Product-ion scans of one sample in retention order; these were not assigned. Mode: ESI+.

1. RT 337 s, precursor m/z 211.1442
86.097 <196> | 88.989 <108> | 97.019 <50> | 98.060 <121> | 149.106 <121> | 154.144 <87> | 170.001 <108> | 171.032 <62>
175.031 <125> | 182.906 <129> | 186.925 <117> | 199.987 <83> | 211.146 <999>

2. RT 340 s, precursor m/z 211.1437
86.097 <110> | 98.061 <55> | 111.080 <35> | 114.089 <43> | 154.951 <53> | 159.015 <59> | 162.886 <45> | 170.994 <43>
183.139 <33> | 189.060 <41> | 202.117 <65> | 202.928 <69> | 211.145 <999>

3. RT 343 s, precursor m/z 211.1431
86.098 <270> | 98.059 <70> | 125.988 <51> | 138.128 <58> | 155.056 <64> | 155.155 <64> | 186.926 <54> | 195.038 <79>
211.146 <999>

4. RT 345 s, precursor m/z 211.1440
98.055 <35> | 114.092 <87> | 115.957 <41> | 130.940 <32> | 140.112 <37> | 154.074 <71> | 155.003 <43> | 155.149 <63>
183.151 <121> | 205.069 <58> | 211.146 <999>

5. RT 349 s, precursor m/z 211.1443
86.097 <133> | 94.072 <49> | 105.035 <58> | 112.941 <49> | 115.046 <65> | 155.078 <65> | 183.151 <140> | 189.027 <49>
195.115 <37> | 196.028 <37> | 201.025 <68> | 211.146 <999>

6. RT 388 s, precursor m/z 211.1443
86.095 <153> | 125.078 <64> | 140.138 <93> | 154.070 <57> | 164.086 <107> | 180.859 <96> | 181.093 <96> | 183.149 <82>
194.118 <54> | 211.146 <999>

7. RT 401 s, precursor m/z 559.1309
110.947 <25> | 135.012 <26> | 209.009 <41> | 223.034 <25> | 223.065 <87> | 227.037 <69> | 229.145 <22> | 248.992 <37>
260.068 <24> | 268.017 <26> | 271.961 <26> | 282.048 <28> | 285.014 <40> | 288.014 <25> | 301.204 <24> | 306.283 <24>
354.091 <28> | 356.069 <26> | 357.061 <60> | 357.300 <25> | 358.024 <30> | 373.105 <59> | 374.102 <29> | 429.070 <49>
453.895 <25> | 542.764 <37> | 547.122 <34> | 559.131 <999>

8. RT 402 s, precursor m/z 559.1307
91.057 <11> | 149.043 <10> | 153.025 <12> | 171.150 <13> | 197.081 <10> | 207.033 <25> | 212.006 <11> | 221.971 <14>
223.063 <23> | 225.067 <30> | 266.022 <20> | 283.049 <18> | 285.029 <11> | 285.977 <16> | 297.048 <11> | 301.113 <12>
303.002 <10> | 303.068 <11> | 357.071 <44> | 364.105 <10> | 371.102 <18> | 373.103 <27> | 374.098 <19> | 431.087 <10>
450.958 <14> | 460.747 <12> | 517.287 <11> | 559.131 <999>

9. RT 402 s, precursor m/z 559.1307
101.013 <21> | 120.990 <17> | 136.011 <24> | 176.002 <24> | 207.031 <27> | 208.031 <17> | 209.035 <20> | 219.106 <17>
223.066 <42> | 224.063 <20> | 225.059 <38> | 226.060 <50> | 265.981 <20> | 270.005 <23> | 283.032 <17> | 286.070 <18>
295.152 <21> | 296.248 <24> | 297.086 <36> | 301.063 <34> | 301.217 <27> | 316.179 <20> | 331.159 <22> | 345.068 <19>
357.073 <46> | 373.119 <41> | 503.401 <31> | 559.131 <999>

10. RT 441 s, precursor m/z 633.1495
75.027 <23> | 167.058 <45> | 177.974 <22> | 190.899 <21> | 191.000 <20> | 207.034 <46> | 208.000 <23> | 208.035 <23>
210.037 <22> | 223.067 <78> | 251.998 <26> | 272.877 <22> | 281.002 <23> | 281.050 <51> | 282.051 <27> | 283.031 <28>
283.348 <22> | 285.012 <44> | 297.075 <48> | 297.101 <26> | 299.060 <41> | 301.054 <40> | 351.074 <23> | 357.065 <78>
373.099 <55> | 374.097 <31> | 515.909 <32> | 633.151 <999>

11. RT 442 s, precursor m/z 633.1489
136.049 <70> | 150.042 <53> | 191.000 <65> | 192.995 <58> | 223.063 <65> | 224.063 <53> | 225.071 <75> | 267.003 <63>
287.011 <95> | 294.853 <65> | 299.063 <113> | 301.063 <50> | 348.237 <53> | 357.071 <70> | 358.031 <55> | 361.028 <60>
372.102 <58> | 373.080 <55> | 373.111 <105> | 394.794 <48> | 396.808 <55> | 399.767 <60> | 437.936 <75> | 447.093 <60>
479.906 <65> | 519.712 <48> | 631.417 <50> | 633.148 <999>

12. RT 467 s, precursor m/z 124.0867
83.058 <74> | 124.086 <999>

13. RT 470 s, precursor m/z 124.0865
115.964 <46> | 124.087 <999>

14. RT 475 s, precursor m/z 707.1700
147.062 <20> | 149.046 <19> | 167.021 <20> | 190.899 <19> | 209.018 <21> | 224.068 <37> | 225.043 <64> | 266.997 <34>
284.807 <22> | 287.007 <39> | 299.061 <36> | 300.063 <26> | 301.066 <53> | 355.071 <28> | 356.043 <27> | 356.074 <61>
357.072 <33> | 359.057 <21> | 371.100 <50> | 372.106 <40> | 373.100 <44> | 443.700 <24> | 447.116 <39> | 501.101 <24>
521.139 <20> | 563.506 <100> | 564.527 <21> | 707.168 <999>

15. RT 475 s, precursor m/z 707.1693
91.056 <42> | 115.078 <35> | 167.051 <35> | 190.905 <33> | 223.054 <65> | 251.977 <40> | 266.999 <56> | 283.045 <35>
287.010 <45> | 299.066 <86> | 303.056 <36> | 344.087 <49> | 355.077 <89> | 357.076 <120> | 358.075 <46> | 359.037 <88>
371.100 <59> | 372.099 <53> | 373.100 <106> | 375.093 <81> | 420.995 <35> | 429.076 <46> | 431.084 <47> | 446.118 <52>
448.112 <60> | 563.501 <99> | 564.508 <118> | 707.173 <999>

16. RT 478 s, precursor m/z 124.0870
123.091 <102> | 123.960 <26> | 124.087 <999> | 124.327 <13>

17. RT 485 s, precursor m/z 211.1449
86.100 <108> | 154.078 <42> | 165.140 <33> | 166.124 <73> | 211.146 <999>

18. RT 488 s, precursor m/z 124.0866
107.078 <26> | 124.087 <999>

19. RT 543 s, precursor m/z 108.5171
93.059 <845> | 108.518 <999>

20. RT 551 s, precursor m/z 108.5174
80.941 <749> | 82.065 <999>

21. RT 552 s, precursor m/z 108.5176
83.994 <999>

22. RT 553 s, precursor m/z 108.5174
87.004 <999>

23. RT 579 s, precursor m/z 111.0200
78.999 <407> | 80.965 <185> | 83.997 <262> | 88.005 <999> | 89.001 <154> | 91.986 <158> | 93.046 <77> | 97.011 <466>
98.943 <104> | 100.014 <127> | 109.013 <122>

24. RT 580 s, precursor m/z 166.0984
80.947 <74> | 83.057 <201> | 108.054 <107> | 120.084 <168> | 121.077 <104> | 122.098 <131> | 124.086 <449> | 125.075 <171>
125.090 <161> | 137.106 <90> | 148.084 <84> | 149.074 <121> | 150.953 <74> | 166.097 <999>

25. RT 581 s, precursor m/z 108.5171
108.077 <999>

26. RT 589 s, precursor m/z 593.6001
282.276 <59> | 309.328 <345> | 310.226 <43> | 310.312 <999> | 311.316 <168> | 327.337 <615> | 328.344 <78> | 593.603 <625>

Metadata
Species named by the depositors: Homo sapiens
Acquired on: maXis
Sample: material: culture supernatant; medium: reinforced clostridial medium; method: C18 reverse phase, positive ESI, maXis Impact HD; extract: SPE, 100% methanol elution; setting: anaerobic; strain: Clostridium sp. KLE 1755
Data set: HMP cultures full set
MassIVE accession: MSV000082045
